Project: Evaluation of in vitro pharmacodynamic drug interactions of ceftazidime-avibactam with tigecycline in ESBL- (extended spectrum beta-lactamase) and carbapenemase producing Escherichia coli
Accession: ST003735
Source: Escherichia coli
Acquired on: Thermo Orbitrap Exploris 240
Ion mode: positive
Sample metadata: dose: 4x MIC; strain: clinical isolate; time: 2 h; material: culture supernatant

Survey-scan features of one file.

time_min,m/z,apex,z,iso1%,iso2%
10.40,604.2817,1.0e6,1,29,-
10.40,199.0825,7.7e5,-,-,-
10.40,361.1716,7.4e5,-,-,-
10.40,428.2103,7.1e5,2,40,-
10.42,323.1842,1.6e6,-,-,-
10.42,318.1657,1.2e6,1,16,-
10.42,561.7982,8.5e5,-,-,-
10.42,365.2181,7.2e5,1,19,-
10.42,409.2556,7.1e5,1,24,-
10.42,474.2191,6.4e5,1,19,-
10.44,227.6548,1.6e6,2,27,-
10.44,411.2350,6.9e5,2,54,-
10.45,244.1291,4.6e6,1,10,-
10.45,586.2825,3.5e6,1,27,6
10.45,372.1876,1.2e6,1,14,-
10.45,258.1560,1.0e6,-,-,-
10.45,428.2866,1.0e6,-,-,-
10.47,168.0767,5.5e6,1,7,-
10.47,485.2351,7.8e5,-,-,-
10.48,384.1877,3.0e6,1,18,-
10.48,229.1294,2.0e6,1,12,-
10.48,460.2334,8.7e5,1,26,-
10.48,506.2243,6.6e5,1,20,-
10.50,147.0763,2.8e6,1,8,-
10.50,467.2610,1.4e6,1,29,-
10.50,244.1655,8.4e5,-,-,-
10.50,582.3152,6.1e5,-,-,-
10.51,104.0705,3.8e6,-,-,-
10.51,227.1026,2.5e6,1,13,-
10.51,520.2764,1.1e6,1,27,-
10.51,230.1498,9.4e5,-,-,-
10.53,311.1236,2.6e6,1,14,-
10.53,293.1130,1.3e6,1,21,-
10.53,275.1349,7.1e5,-,-,-
10.54,237.0902,1.6e6,1,14,9
10.54,230.1135,8.8e5,-,-,-
10.54,359.2651,8.7e5,-,-,-
10.54,346.1607,5.9e5,-,-,-
10.56,166.0861,8.4e6,-,-,-
10.56,90.0548,5.4e6,-,-,-
10.56,221.1131,1.1e6,1,12,-
10.58,76.0392,1.2e6,-,-,-
10.58,458.2971,8.2e5,1,27,-
10.58,186.6250,7.2e5,-,-,-
10.61,345.2243,1.5e6,1,23,-
10.61,414.1981,1.3e6,1,19,-
10.61,581.8138,1.1e6,1,30,-
10.61,562.2711,1.0e6,1,30,-
10.61,511.3234,8.2e5,-,-,-
10.61,556.2721,8.1e5,1,24,-
10.61,358.1719,6.2e5,-,-,-
10.64,288.1918,1.7e6,-,-,-
10.64,288.1886,6.0e5,-,-,-
10.65,147.0763,2.7e6,-,-,-
10.67,118.0862,7.5e6,-,-,-
10.67,72.0807,4.7e6,-,-,-
10.67,120.0807,1.8e6,-,-,-
10.67,612.2983,7.6e5,1,34,-
10.67,322.1997,6.9e5,-,-,-
10.68,166.0862,8.5e6,-,-,-
10.68,90.0549,5.9e6,-,-,-
10.68,150.0582,5.3e6,-,-,-
10.70,323.1842,1.7e6,-,-,-
10.70,70.0639,1.5e6,-,-,-
10.70,310.1846,8.9e5,-,-,-
10.70,72.0512,7.3e5,-,-,-
10.71,289.2001,5.5e6,-,-,-
10.71,72.0807,4.7e6,-,-,-
10.71,575.3982,1.7e6,1,26,-
10.71,609.3823,8.2e5,1,36,-
10.73,362.1557,9.6e5,1,21,-
10.75,176.1029,5.3e6,1,7,-
10.75,159.0763,4.2e6,1,9,-
10.75,203.1502,2.9e6,1,8,-
10.75,189.0869,1.7e6,-,-,-
10.75,272.1352,1.1e6,-,-,-
10.75,198.0849,6.2e5,-,-,-
10.76,259.2127,6.6e5,1,25,-
10.78,603.3341,3.2e6,1,28,7
10.78,376.1712,8.2e5,1,19,-
10.79,519.3860,1.0e6,1,29,-
10.81,166.0861,8.4e6,-,-,-
10.81,90.0548,4.8e6,-,-,-
10.81,148.0597,4.3e6,-,-,-
10.81,274.1873,3.5e6,1,14,-
10.81,372.2368,8.4e5,-,-,-
10.81,282.1788,7.8e5,-,-,-
10.81,467.2609,7.7e5,1,27,-
10.81,186.6223,6.5e5,-,-,-
10.82,118.0861,6.5e6,-,-,-
10.82,86.0963,6.2e6,-,-,-
10.82,130.0494,2.6e6,-,-,-
10.82,84.0441,7.8e5,-,-,-
10.84,428.2613,1.9e6,-,-,-
10.84,290.2092,1.1e6,-,-,-
10.85,102.0548,5.8e6,-,-,-
10.85,330.1770,1.9e6,1,13,-
10.85,403.2297,1.8e6,-,-,-
10.85,744.3515,7.6e5,1,49,-
10.85,359.2399,7.6e5,-,-,-
10.87,457.2402,4.8e6,1,26,-
10.87,414.1981,1.3e6,1,20,-
10.87,289.1127,7.5e5,-,-,-
10.87,290.1345,6.4e5,-,-,-
10.88,346.1831,1.9e6,-,-,-
10.90,267.1008,4.5e6,1,11,7
10.90,343.1722,2.4e6,1,14,-
10.90,297.1078,1.2e6,-,-,-
10.90,228.4164,7.0e5,-,-,-
10.91,149.0573,2.1e6,-,-,-
10.91,131.0337,1.8e6,-,-,-
10.91,153.0770,1.7e6,-,-,-
10.91,495.0779,1.0e6,-,-,-
10.93,345.2242,8.6e6,1,17,-
10.93,218.1246,4.2e6,1,10,-
10.93,375.2236,2.0e6,1,19,-
10.93,288.2110,1.9e6,-,-,-
10.93,556.3195,1.5e6,1,18,-
10.95,148.0563,3.8e6,1,6,-
10.95,260.2004,2.9e6,-,-,-
10.95,476.2824,1.8e6,1,21,-
10.95,290.2095,9.2e5,-,-,-
10.95,148.0664,7.8e5,-,-,-
10.96,148.0546,1.1e6,-,-,-
10.96,85.0283,9.5e5,-,-,-
10.96,149.0666,8.9e5,-,-,-
10.96,130.0533,6.9e5,-,-,-
10.96,277.1545,6.7e5,-,-,-
10.98,261.1939,3.5e6,-,-,-
10.98,148.0653,1.8e6,-,-,-
10.98,148.0850,1.4e6,-,-,-
10.98,148.0365,1.2e6,-,-,-
10.98,502.2980,9.5e5,1,29,-
10.98,295.1782,7.8e5,-,-,-
10.98,451.2660,6.4e5,-,-,-
10.99,243.1702,5.4e6,1,14,-
10.99,519.3861,2.3e6,1,22,-
10.99,129.1021,2.1e6,-,-,-
10.99,244.1291,1.4e6,-,-,-
10.99,65.0496,9.1e5,-,-,-
10.99,553.3704,6.5e5,-,-,-
11.01,120.0806,1.8e6,-,-,-
11.01,74.0599,1.4e6,-,-,-
11.01,282.1787,1.0e6,-,-,-
11.01,361.7008,1.0e6,2,36,-
11.01,748.3724,7.1e5,-,-,-
11.02,177.0869,2.4e6,-,-,-
11.02,376.1713,2.2e6,1,16,-
11.02,299.1000,2.0e6,1,14,-
11.02,456.2086,1.2e6,1,31,-
11.02,246.1813,1.0e6,-,-,-
11.02,546.2403,6.8e5,1,28,-
11.04,528.3136,6.4e6,1,22,3
11.04,72.0807,4.1e6,-,-,-
11.04,568.2719,8.7e5,1,35,-
11.05,345.2495,8.1e6,1,18,-
11.05,86.0963,6.6e6,-,-,-
11.05,409.2444,6.5e6,1,22,-
11.05,70.0650,5.1e6,-,-,-
11.05,150.0581,5.0e6,-,-,-
11.05,499.2984,4.6e6,1,24,-
11.05,343.2338,2.5e6,1,16,-
11.05,415.1935,1.8e6,1,16,-
11.05,488.3076,1.8e6,1,28,-
11.05,610.2821,1.4e6,1,27,-
11.05,612.3455,1.1e6,1,30,-
11.05,514.2981,1.1e6,1,24,-
11.05,584.2669,9.2e5,1,31,-
11.05,442.2294,8.1e5,1,29,-
11.07,319.1398,5.5e6,1,16,-
11.07,90.0548,4.3e6,-,-,-
11.07,618.3238,2.8e6,1,38,14
11.07,458.2971,2.6e6,1,23,-
11.07,260.1605,2.1e6,-,-,-
11.07,343.1610,1.9e6,1,16,-
11.07,203.1389,1.2e6,-,-,-
11.07,485.3079,1.2e6,1,27,-
11.07,440.2378,1.0e6,-,-,-
11.07,201.0869,8.5e5,-,-,-
11.07,458.2246,6.0e5,-,-,-
11.09,331.2338,4.5e6,1,19,-
11.09,302.1708,3.4e6,1,18,-
11.09,362.1556,1.5e6,1,14,-
11.09,737.3568,8.5e5,1,34,-
11.10,189.0869,9.3e5,-,-,-
11.12,354.1150,2.2e6,1,13,10
11.13,72.0806,4.0e6,-,-,-
11.13,446.7352,3.9e6,2,33,-
11.13,446.2429,2.0e6,-,-,-
11.13,499.2508,1.3e6,1,31,17
11.13,324.1186,1.1e6,1,19,-
11.13,543.2403,8.8e5,1,25,-
11.13,473.2825,6.3e5,-,-,-
11.13,423.2600,6.1e5,-,-,-
11.15,412.1712,5.8e6,1,21,-
11.15,390.2114,1.8e6,2,38,-
11.15,389.2392,1.6e6,1,20,-
11.15,354.1770,9.5e5,1,17,-
11.16,190.1185,4.0e6,1,7,-
11.16,173.0919,1.0e6,-,-,-
11.16,201.9837,6.6e5,-,-,-
11.16,180.0865,6.4e5,-,-,-
11.16,231.0974,6.0e5,-,-,-
11.18,90.0548,4.2e6,-,-,-
11.18,603.3339,2.0e6,1,29,5
11.19,242.1862,1.9e6,-,-,-
11.19,282.1787,7.6e5,-,-,-
11.19,519.3859,6.3e5,-,-,-
11.21,118.0861,7.1e6,-,-,-
11.21,72.0806,4.2e6,-,-,-
11.21,375.2235,3.6e6,1,16,-
11.21,274.2124,2.2e6,1,18,-
11.21,625.2934,6.0e5,-,-,-
11.22,166.0861,8.4e6,-,-,-
11.22,575.3981,6.6e5,-,-,-
11.24,90.0548,4.5e6,-,-,-
11.24,289.2000,3.3e6,1,6,-
11.26,376.1712,4.3e6,1,18,-
11.26,207.0974,8.6e5,-,-,-
11.27,201.0868,5.0e6,1,10,-
11.27,313.1742,2.8e6,2,32,-
11.27,387.1872,1.8e6,1,16,-
11.27,690.4021,7.9e5,1,32,-
11.29,625.3407,5.6e6,1,30,7
11.29,342.1769,4.0e6,1,16,-
11.29,317.2180,2.1e6,1,20,-
11.29,334.1796,2.0e6,2,27,-
11.29,604.2816,1.5e6,1,25,-
11.29,225.1232,1.1e6,1,12,-
11.29,260.1604,9.6e5,1,14,-
11.30,388.1825,7.9e5,1,16,-
11.30,665.3605,7.0e5,1,29,102
11.32,375.2059,2.1e6,1,17,6
11.32,584.3394,1.4e6,1,29,-
11.32,240.0978,9.1e5,1,12,-
11.33,601.3409,2.1e6,1,26,-
11.33,746.3819,1.3e6,1,37,-
11.33,641.3760,1.3e6,1,40,-
11.33,375.2348,1.2e6,1,16,-
11.33,321.1919,1.0e6,2,33,-
11.33,472.2035,6.9e5,-,-,-
11.35,104.0705,2.7e6,-,-,-
11.35,255.1338,7.3e5,-,-,-
11.35,156.1494,7.0e5,-,-,-
11.36,120.0806,1.8e6,-,-,-
11.38,558.3240,2.7e6,1,25,-
11.38,486.2919,1.6e6,1,26,-
11.39,218.1134,2.3e6,1,9,-
11.39,277.1270,6.0e5,-,-,-
11.41,241.0794,1.6e6,-,-,-
11.41,354.1150,6.4e5,-,-,-
11.42,320.1450,7.6e5,1,17,-
11.42,256.1423,6.3e5,-,-,-
11.44,403.2299,4.5e6,1,17,3
11.44,156.0767,7.3e5,-,-,-
11.46,90.0548,4.5e6,-,-,-
11.46,278.1530,1.0e6,1,17,-
11.47,476.2825,5.8e6,1,20,-
11.47,356.1927,1.0e6,1,20,-
11.47,312.1664,8.8e5,-,-,-
11.47,600.2617,6.4e5,1,27,-
11.47,260.2109,6.0e5,-,-,-
11.49,517.2249,8.3e5,1,30,-
11.49,376.1714,7.7e5,-,-,-
11.49,402.2458,6.8e5,1,25,-
11.49,408.2221,6.4e5,-,-,-
11.50,70.0650,4.6e6,-,-,-
11.50,104.0705,2.9e6,-,-,-
11.50,261.1938,2.5e6,-,-,-
11.50,485.2352,2.1e6,1,25,-
11.50,260.1871,2.0e6,-,-,-
11.50,802.8436,6.0e5,2,69,-
11.50,241.1547,6.0e5,-,-,-
11.52,542.2565,1.8e6,1,26,-
11.52,472.2147,1.4e6,1,18,-
11.52,440.1662,1.2e6,1,18,-
11.52,74.0599,1.1e6,-,-,-
11.53,519.3861,6.1e6,1,26,5
11.53,242.1863,4.8e6,1,12,-
11.53,282.1786,2.1e6,1,14,-
11.53,602.3250,1.4e6,-,-,-
11.53,147.1128,1.2e6,-,-,-
11.53,373.2445,8.3e5,1,28,-
11.53,541.3679,8.0e5,1,27,-
11.53,259.1291,6.9e5,-,-,-
11.53,253.0856,6.6e5,-,-,-
11.55,86.0948,9.2e5,-,-,-
11.55,65.0496,8.0e5,-,-,-
11.55,129.1022,7.7e5,-,-,-
11.55,294.1733,6.6e5,2,34,-
11.56,261.1938,3.1e6,1,9,-
11.56,564.2383,6.1e5,-,-,-
11.58,597.3349,4.2e6,1,30,7
11.59,810.3617,2.4e6,1,42,12
11.59,554.3040,1.6e6,1,20,-
11.59,294.1671,1.5e6,1,14,-
11.59,357.2495,1.4e6,-,-,-
11.59,379.2087,1.0e6,1,19,-
11.59,604.2818,7.0e5,-,-,-
11.59,630.2721,6.3e5,1,44,-
11.61,90.0548,3.8e6,-,-,-
11.61,248.1242,1.3e6,-,-,-
11.61,226.0822,6.7e5,-,-,-
11.62,205.0818,2.9e6,1,10,-
11.62,352.0630,9.5e5,-,-,-
11.64,70.0650,4.7e6,-,-,-
11.64,120.0654,3.1e6,-,-,-
11.64,497.2086,2.8e6,1,21,5
11.64,74.0599,1.5e6,-,-,-
11.64,519.1905,7.3e5,1,29,-
11.66,271.0899,5.6e6,1,11,-
11.66,375.2237,4.9e6,1,16,3
11.66,504.2773,3.3e6,1,21,4
11.66,417.2455,2.6e6,-,-,-
11.66,250.1055,1.8e6,-,-,-
11.66,347.2289,1.4e6,-,-,-
11.66,287.0639,9.2e5,-,-,-
11.66,74.0587,7.8e5,-,-,-
11.66,594.7908,7.4e5,2,45,-
11.67,249.1451,2.6e6,2,29,-
11.67,213.0869,6.9e5,-,-,-
11.69,497.2828,1.9e6,1,26,-
11.69,350.1557,1.0e6,1,17,-
11.70,184.0732,1.7e6,-,-,-
11.70,257.1608,1.1e6,2,21,-
11.70,189.1345,7.5e5,-,-,-
11.70,444.2815,6.7e5,-,-,-
11.72,362.1557,2.1e6,1,14,-
11.72,331.2339,1.9e6,1,14,-
11.72,553.2907,1.2e6,2,53,-
11.72,573.2509,1.0e6,1,24,-
11.72,189.0870,8.5e5,-,-,-
11.72,346.2214,7.6e5,-,-,-
11.72,361.2081,6.1e5,1,17,-
11.73,110.0712,2.3e6,-,-,-
11.73,157.0800,1.8e6,-,-,-
11.75,306.1593,6.8e6,1,13,4
11.75,295.0957,2.5e6,1,12,-
11.75,376.1715,1.0e6,1,21,-
11.76,299.1001,7.6e6,1,11,-
11.76,373.1717,6.7e5,-,-,-
11.78,162.0967,4.0e6,-,-,-
11.78,416.1597,2.2e6,1,19,-
11.78,471.2923,1.8e6,1,19,-
11.81,156.0731,1.3e6,-,-,-
11.81,138.0581,7.3e5,-,-,-
11.83,331.2086,7.4e6,1,15,-
11.83,134.0447,2.5e6,-,-,-
11.83,88.0392,7.5e5,-,-,-
11.84,178.0586,7.1e5,-,-,-
11.87,375.2348,1.1e6,-,-,-
11.87,526.2979,6.9e5,1,27,-
11.89,294.1671,4.5e6,1,16,-
11.89,275.1844,2.4e6,-,-,-
11.89,70.0638,8.9e5,-,-,-
11.90,156.0726,1.8e6,-,-,-
11.90,163.0712,1.5e6,-,-,-
11.90,100.0756,9.7e5,-,-,-
11.90,115.0879,6.8e5,-,-,-
11.92,150.0582,4.9e6,1,8,8
11.92,90.0548,4.3e6,-,-,-
11.92,72.0806,4.3e6,-,-,-
11.92,157.0737,2.4e6,1,9,-
11.92,156.0806,1.6e6,-,-,-
11.92,274.1770,1.2e6,-,-,-
11.93,205.0818,4.8e6,1,8,-
11.93,156.0786,4.2e6,-,-,-
11.93,235.1189,4.2e6,-,-,-
11.93,175.1440,2.8e6,1,7,-
11.93,158.0809,1.0e6,-,-,-
11.93,187.0712,9.4e5,-,-,-
11.93,254.1268,9.1e5,-,-,-
11.93,156.0827,6.3e5,-,-,-
11.93,95.0603,6.3e5,-,-,-
11.93,407.2289,6.0e5,-,-,-
11.95,411.2166,4.6e6,2,36,-
11.95,156.0812,1.4e6,-,-,-
11.96,189.1596,7.7e6,1,9,-
11.96,498.3030,9.2e5,1,24,-
11.96,821.4252,7.8e5,-,-,-
11.98,86.0963,5.6e6,-,-,-
11.98,469.2765,1.3e6,1,20,-
11.98,331.2337,1.2e6,1,19,-
11.98,414.2709,1.1e6,1,26,-
12.00,84.0807,1.2e6,-,-,-
12.00,513.3365,8.5e5,-,-,-
12.01,491.3548,7.5e6,1,22,5
12.01,247.1785,3.6e6,1,9,7
12.01,129.1021,1.5e6,-,-,-
12.01,228.1705,7.7e5,-,-,-
12.01,61.5457,7.7e5,-,-,-
12.03,375.2236,7.7e6,1,16,2
12.03,362.1555,5.0e6,1,18,-
12.03,84.0791,1.0e6,-,-,-
12.03,84.0801,7.0e5,-,-,-
12.04,86.0963,5.5e6,-,-,-
12.04,491.1978,6.2e5,1,29,-
12.06,643.3399,1.6e6,1,34,11
12.06,423.2235,1.1e6,1,26,-
12.07,157.0799,2.3e6,-,-,-
